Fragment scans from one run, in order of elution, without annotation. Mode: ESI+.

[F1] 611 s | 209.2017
192.1245 23
191.1301 100
182.1709 24
181.1406 6
173.1320 18
167.0733 23
163.1019 13
153.1441 11
152.1429 17
151.0426 10
149.1415 19
139.1499 14
135.1804 5
124.1545 4

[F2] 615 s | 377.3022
360.2425 29
359.2000 100
341.3574 10
333.0554 11
319.2354 14
317.0449 21
261.1228 15
247.1431 13
219.0931 10
195.1295 18
132.0217 34
113.0765 14
92.0596 28
86.1156 12

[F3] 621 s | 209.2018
192.2342 21
191.1356 100
182.2299 38
181.2126 8
177.1725 6
167.1575 33
163.1672 8
153.1201 16
151.0763 14
149.0279 31
139.0666 18
123.1094 7
121.1080 3
100.1000 6

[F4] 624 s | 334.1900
317.2360 100
316.1935 14
299.2150 24
278.3260 12
238.2768 7
210.1720 6
171.1827 13
169.1840 9
167.0243 9
155.1045 7
149.0535 8
113.0849 10
109.1490 10
101.0748 13

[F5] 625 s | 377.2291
361.2838 80
360.3058 100
343.2190 23
334.0603 22
319.0815 14
318.1738 12
251.2842 15
248.2679 29
224.2203 14
141.0760 20
115.1080 28
114.0731 77
113.0977 33
99.0527 36

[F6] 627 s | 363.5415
359.8878 32
275.1315 33
228.8022 35
217.9186 28
171.9853 29
158.1181 30
114.0280 33
90.1262 100

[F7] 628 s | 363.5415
327.1782 33
321.2542 29
319.2494 36
307.3441 38
305.0488 53
303.2101 83
301.2371 47
289.3417 17
275.1111 22
247.0718 100
195.2211 33
177.2051 19
149.1928 35
99.1307 36

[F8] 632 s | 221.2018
206.1567 5
204.1939 11
203.2289 100
193.1457 14
179.1632 12
177.2157 14
175.2061 30
163.0919 20
161.1623 19
151.1492 4
147.0830 9
133.1458 8
125.0575 5
123.1650 4

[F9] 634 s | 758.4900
699.9203 69
698.9197 7
518.2267 6
505.2341 100
407.2583 45
385.2750 38
374.2081 63
357.1484 9
254.2479 7
221.0830 7
219.1741 16
184.0735 10
130.9583 6
120.9664 28

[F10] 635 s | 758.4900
741.5896 19
740.6327 16
723.5141 8
702.4236 8
700.8140 17
700.0182 64
699.0816 25
697.8920 9
540.3345 6
505.2587 100
504.5821 6
503.1551 8
374.3031 31
281.1175 9

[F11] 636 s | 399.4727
382.2078 5
381.1858 22
376.4094 14
358.4269 100
353.2911 3
343.1513 4
341.1442 4
339.0622 6
311.2971 6
299.1110 66
267.1538 7
255.1786 7
199.0876 10
115.1293 5

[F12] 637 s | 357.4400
357.4406 100
357.3490 1
357.1484 4
356.4347 12

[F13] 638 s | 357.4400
340.1991 12
339.1579 100
321.2532 14
315.2809 12
311.2195 17
299.2855 14
297.3382 25
283.2399 16
269.2140 22
253.2503 11
227.1112 14
225.0289 18
211.0915 10
209.2573 15

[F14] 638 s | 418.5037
377.4607 24
376.4571 100
375.4522 3
357.4413 9

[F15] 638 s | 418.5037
401.1158 14
399.8127 5
377.4036 10
375.2887 2
359.4359 100
117.0496 3

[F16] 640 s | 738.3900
721.4742 85
720.6166 100
719.5851 59
718.4661 30
700.1958 52
696.6987 25
680.3303 59
678.5543 44
662.5599 27
661.3726 23
610.7314 23
548.2831 70
520.2226 45
396.4158 34

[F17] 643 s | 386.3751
369.2084 100
368.2020 26
351.3141 14
341.2580 10
331.2780 14
327.1841 32
326.2141 20
312.2270 8
311.3726 9
281.1847 9
255.2129 19
225.2130 11
183.1215 8
181.0860 12

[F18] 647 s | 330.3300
330.3340 69
313.3018 27
258.0989 10
186.0587 100
145.1047 50

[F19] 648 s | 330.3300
313.3202 100
312.3167 61
311.6746 6
207.2004 3

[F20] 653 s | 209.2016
192.1774 15
191.1004 100
182.2314 27
181.1721 6
167.0990 32
153.1640 12
152.1905 21
151.1703 15
149.1296 23
139.0837 17
123.0729 4
121.0915 5
111.1394 4
109.1315 4

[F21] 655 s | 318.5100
301.1797 48
300.2793 63
297.3445 40
217.1889 39
157.1992 48
156.1790 63
128.1485 55
118.1376 100

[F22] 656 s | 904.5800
887.7416 100
886.8439 13
861.1882 3
860.2925 4
856.6455 11
844.3935 7
819.4601 8
800.6821 12
755.5504 4
754.2484 3
635.5481 5
620.2532 3
586.3419 3
341.4045 4

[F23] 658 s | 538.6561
478.8670 2
419.8546 2
238.1820 12
207.1594 2
206.1556 100
205.1494 2
184.0741 3
164.1447 2
146.1120 52
132.1185 26
132.0963 42
131.1122 4

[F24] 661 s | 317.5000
285.3223 36
272.8444 21
270.6977 41
257.0622 29
203.2458 28
179.1782 16
165.1395 34
126.1324 100
123.1471 19
110.1419 88
98.1376 18

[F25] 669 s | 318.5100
318.5927 100
317.7430 25

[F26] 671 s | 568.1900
474.1332 2
313.3018 18
312.2990 100
311.2954 57
287.1936 2
277.1789 5
228.2270 2
211.1036 2
139.8679 2
133.0869 5
122.1652 2

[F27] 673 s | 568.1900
551.5206 54
550.4441 100
524.4924 3
519.2120 14
510.3238 3
509.3313 3
508.5023 4
507.7949 6
505.1057 2
483.2656 4
371.2262 3
311.3618 5
284.2753 5
277.2943 4

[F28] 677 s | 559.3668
542.4194 34
541.3458 100
527.6107 8
514.9218 11
503.3511 66
501.4107 11
500.7505 8
499.3170 23
461.3869 7
443.1338 8
429.3648 20
427.3141 10
293.2041 7
241.0427 7

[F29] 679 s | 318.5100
303.6822 24
301.0454 100
300.2556 41
283.2701 24
243.1246 36
236.8527 42
208.1973 14
168.9890 44
161.1486 28
157.1089 55
152.0867 23
99.0864 14
96.1331 39
80.0918 18

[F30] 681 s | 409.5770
391.3792 13
378.1803 6
348.6640 4
109.1050 100
108.1221 6

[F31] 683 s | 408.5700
348.2581 2
109.1022 100
108.0960 54
107.0929 6

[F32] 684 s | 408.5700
391.3227 5
375.6901 30
374.9571 2
349.2673 4
296.1467 2
295.2388 2
110.1427 2
109.1151 100
108.1008 46
107.1178 3

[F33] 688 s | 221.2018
204.1580 9
203.1765 100
193.2348 19
178.0920 5
177.1323 10
173.1233 8
165.1526 14
164.2133 6
163.1849 13
161.2070 16
136.1344 5
133.0394 7
125.0608 6

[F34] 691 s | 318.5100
301.1960 64
300.2604 30
273.2841 11
271.6983 14
267.2417 13
233.1104 8
203.1885 16
183.0151 12
178.1024 11
169.1119 28
143.0910 25
121.1374 8
111.1382 100
99.1130 24

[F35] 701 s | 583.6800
566.4921 32
565.4661 69
564.7578 22
553.3770 23
548.2082 19
547.2009 69
525.6169 100
524.5645 42
523.2538 81
509.3283 29
495.3020 25
455.2055 26
453.3304 28
219.2238 34

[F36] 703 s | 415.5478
115.0654 100

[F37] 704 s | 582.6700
573.4720 30
565.3823 100
564.3477 60
547.3287 33
546.3965 28
526.2898 25
525.3001 24
524.4554 67
523.3705 37
522.3854 32
519.3303 28
497.2158 19
495.2954 25
494.3372 17

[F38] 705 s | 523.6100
505.6060 7
504.5979 6
224.1453 55
223.1391 25
207.1184 20
206.1122 100
205.1062 78
204.0999 10
192.1192 5
191.1127 6
164.1238 62
163.1176 49
162.1112 5
133.0846 5

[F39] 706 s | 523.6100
504.6518 17
503.6598 3
491.5983 100
490.6954 32
462.6930 13
224.1370 43
223.1110 19
207.1205 4
206.1182 17
205.1027 15
204.0227 2
164.1185 4
163.0843 4

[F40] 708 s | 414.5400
115.0893 100
114.1200 4

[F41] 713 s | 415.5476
116.0246 8
115.0726 100

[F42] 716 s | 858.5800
840.5903 50
819.7073 29
815.0495 27
802.5556 49
800.8157 22
798.4174 78
781.6821 60
773.7996 100
772.9489 32
728.4780 22
721.7493 64
674.5320 26
673.5035 20
661.6820 34

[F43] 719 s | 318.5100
301.1795 100
300.2695 27
291.7512 7
276.7235 5
261.1932 10
259.1665 10
258.1032 12
242.0724 6
236.8866 6
231.1429 12
157.1299 62
123.1174 6
109.1263 13
95.1327 59

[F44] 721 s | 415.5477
311.3218 8
132.0838 3
115.0736 100

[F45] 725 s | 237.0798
219.1512 100
209.2298 3
201.2536 7
195.2437 9
191.2390 10
181.1937 3
175.2046 6
167.2105 3
133.1163 3
127.1590 3
113.0639 4
109.1377 4
104.1313 12
95.0579 4

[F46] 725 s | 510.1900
313.0953 3
239.0768 76
238.0808 35
237.0802 100

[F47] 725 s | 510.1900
461.0806 100
313.0551 2
239.0509 12
238.0657 5
237.0838 12

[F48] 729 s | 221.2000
204.2054 16
203.0916 100
193.2144 15
179.0661 23
177.1481 12
175.0779 28
165.0728 15
164.1940 13
163.1694 24
162.0839 10
161.1443 15
133.0660 17
125.0629 10
109.0643 12

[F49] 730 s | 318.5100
301.1639 100
300.3479 16
283.2184 14
273.1666 9
260.0748 9
243.1758 16
223.0858 12
169.1249 18
157.1575 56
155.0716 10
137.1522 10
115.1269 13
109.1485 8
99.0251 26

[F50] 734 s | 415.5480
398.2913 2
397.2381 4
115.0240 100

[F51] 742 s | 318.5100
301.2501 100
283.2151 19
263.0230 7
261.0675 9
260.0098 7
259.0782 14
243.1769 8
203.2346 8
169.1112 14
157.1736 55
125.0865 9
109.1379 10
101.0789 10
99.0383 27

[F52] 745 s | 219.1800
219.1782 100
201.9706 1
201.1228 10
191.2051 5
177.9725 2
177.1416 3
175.1842 2
173.1701 2
163.1746 18
161.1167 5
159.1187 8
157.0872 2
123.1262 2
57.0513 3

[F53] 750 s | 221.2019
204.1763 5
203.1850 100
193.2190 19
179.1736 12
177.1359 4
175.1411 23
162.0454 7
161.1384 27
133.1188 6
123.1301 8
111.1201 6

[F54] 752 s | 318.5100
301.1603 100
300.2232 15
283.2172 8
273.1610 9
259.2394 6
258.3025 6
243.0815 16
191.0960 8
169.1190 11
157.1187 31
143.1666 8
127.1569 8
125.0763 6
97.0381 15

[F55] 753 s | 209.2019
192.1723 13
191.1008 100
182.2268 29
181.2352 3
177.1833 4
167.1150 27
153.1670 12
152.1465 28
151.1795 12
149.0668 19
147.1832 3
139.1129 14
133.1675 5
121.1251 3

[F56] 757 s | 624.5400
616.2020 4
607.4799 32
606.3510 8
564.1870 4
539.2425 4
467.3518 100
466.7234 7
423.4418 3
327.1621 61
309.1926 2
273.2808 12
221.1871 7
177.1258 6
133.0234 5

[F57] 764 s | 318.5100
301.2042 100
283.2822 12
260.2468 5
258.0361 6
255.2835 5
169.1487 9
157.0582 29
127.1654 7
125.1219 6
123.1481 5
108.8888 7
101.0862 6
99.0709 18
95.1193 15

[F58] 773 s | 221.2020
204.2150 13
203.2104 100
193.1428 22
179.1140 12
165.1699 15
163.1841 28
162.0631 5
161.1113 20
143.1009 6
137.1501 10
136.1600 7
133.1139 9
125.1376 12
123.0740 7

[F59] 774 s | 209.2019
192.2320 12
191.1058 100
177.2094 3
167.1018 29
165.1587 2
163.0867 10
151.1044 8
149.0915 46
139.1467 19
135.1191 6
124.1561 12
123.1108 4
121.1435 3
100.1275 9

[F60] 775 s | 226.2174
209.2583 14
208.2481 33
184.1423 11
180.1269 7
167.1924 100
166.1334 67
165.2131 7
155.1293 7
150.1884 32
138.1597 3
136.1516 3
127.0579 7
100.1112 71
86.1163 59

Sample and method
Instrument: LTQ Velos ETD
Study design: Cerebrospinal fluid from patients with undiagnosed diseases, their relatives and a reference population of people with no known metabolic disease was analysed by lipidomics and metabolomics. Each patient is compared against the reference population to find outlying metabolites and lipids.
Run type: pooled QC
Method: LC-MS/MS lipidomics, positive mode
Project: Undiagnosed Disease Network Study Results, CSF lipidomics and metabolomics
